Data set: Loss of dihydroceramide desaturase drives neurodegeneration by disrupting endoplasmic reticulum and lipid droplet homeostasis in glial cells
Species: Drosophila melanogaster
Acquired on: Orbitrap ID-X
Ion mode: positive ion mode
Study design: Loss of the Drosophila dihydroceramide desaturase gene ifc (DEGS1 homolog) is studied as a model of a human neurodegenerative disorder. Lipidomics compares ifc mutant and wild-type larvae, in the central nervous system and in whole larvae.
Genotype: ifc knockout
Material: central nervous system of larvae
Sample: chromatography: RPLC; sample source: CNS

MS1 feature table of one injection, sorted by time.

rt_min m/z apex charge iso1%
12.48 488.358 6.9e4 - -
12.48 620.437 5.4e4 - -
12.53 607.481 2.2e5 1 32
12.53 706.465 7.0e4 1 38
12.53 379.014 5.0e4 - -
12.57 676.491 7.1e4 1 44
12.62 702.507 2.4e5 1 49
12.63 852.559 1.2e5 1 51
12.63 1005.447 5.2e4 1 48
12.63 1027.429 4.0e4 - -
12.64 807.502 2.2e5 1 45
12.64 829.484 1.4e5 1 53
12.64 851.465 5.2e4 1 48
12.64 547.472 2.2e5 1 35
12.65 729.224 2.8e5 1 57
12.70 840.523 4.1e4 1 54
12.71 488.358 8.2e4 - -
12.71 532.384 8.1e4 - -
12.71 620.437 6.8e4 - -
12.71 684.541 4.8e4 1 52
12.71 444.332 4.4e4 - -
12.76 664.463 9.7e4 - -
12.76 489.362 4.6e4 - -
12.78 282.906 6.5e4 - -
12.79 532.384 1.9e5 1 25
12.79 576.411 1.8e5 - -
12.79 620.437 1.5e5 1 33
12.79 488.358 1.3e5 - -
12.79 415.212 1.1e5 1 26
12.79 444.332 7.6e4 - -
12.79 462.967 6.4e4 - -
12.79 379.014 5.7e4 - -
12.79 476.307 4.7e4 - -
12.79 752.515 4.1e4 - -
12.84 754.463 4.2e4 1 47
12.94 620.437 8.0e4 1 36
12.94 532.384 8.0e4 - -
12.94 576.411 7.9e4 - -
12.94 488.358 7.0e4 - -
12.94 664.463 5.6e4 1 46
12.94 708.489 4.1e4 1 41
12.95 547.520 1.0e5 1 39
13.02 591.485 6.4e4 - -
13.03 939.595 8.6e4 1 61
13.03 503.377 2.5e5 1 29
13.03 833.517 1.7e5 1 51
13.03 548.434 1.5e5 1 30
13.03 878.575 1.2e5 1 50
13.03 955.569 1.0e5 1 71
13.03 690.507 6.9e4 - -
13.03 1031.463 4.2e4 1 60
13.03 1053.445 4.1e4 - -
13.04 590.481 1.8e5 - -
13.04 573.488 1.7e5 1 39
13.04 855.499 1.4e5 1 57
13.04 604.497 1.3e5 1 36
13.04 877.481 6.1e4 1 43
13.04 1004.718 5.7e4 1 71
13.05 961.651 7.5e4 - -
13.05 660.460 5.5e4 - -
13.06 1006.766 9.0e4 1 70
13.07 503.887 1.5e5 - -
13.09 504.389 9.0e4 - -
13.13 729.526 1.5e5 - -
13.13 736.491 5.4e4 1 47
13.14 698.499 5.6e4 1 58
13.15 541.806 5.4e4 - -
13.15 740.546 5.3e4 1 48
13.15 730.529 5.0e4 - -
13.18 547.472 6.6e4 1 47
13.19 736.512 1.1e5 1 43
13.19 738.492 4.1e4 1 42
13.22 780.479 6.5e4 1 47
13.29 751.619 2.1e5 1 47
13.29 376.313 8.7e4 2 52
13.29 787.596 7.1e4 1 51
13.30 878.575 1.2e5 1 50
13.30 1053.445 4.2e4 1 49
13.31 573.488 1.9e5 1 39
13.31 833.517 1.8e5 1 48
13.31 855.499 1.5e5 1 53
13.31 877.481 6.6e4 - -
13.31 660.460 6.2e4 1 41
13.31 1031.462 5.1e4 1 48
13.35 750.558 7.7e4 1 47
13.36 764.574 4.8e4 1 56
13.36 708.512 4.4e4 1 56
13.37 224.907 4.6e4 - -
13.37 242.917 2.1e5 - -
13.37 532.384 7.1e4 1 34
13.37 716.522 6.1e4 1 42
13.37 576.411 5.4e4 - -
13.37 620.437 4.4e4 - -
13.37 732.551 4.3e4 - -
13.37 758.569 3.9e4 1 51
13.38 682.773 4.2e4 - -
13.43 724.514 5.5e4 1 70
13.43 776.520 7.1e4 1 50
13.43 766.561 4.5e4 1 53
13.47 547.823 4.5e4 - -
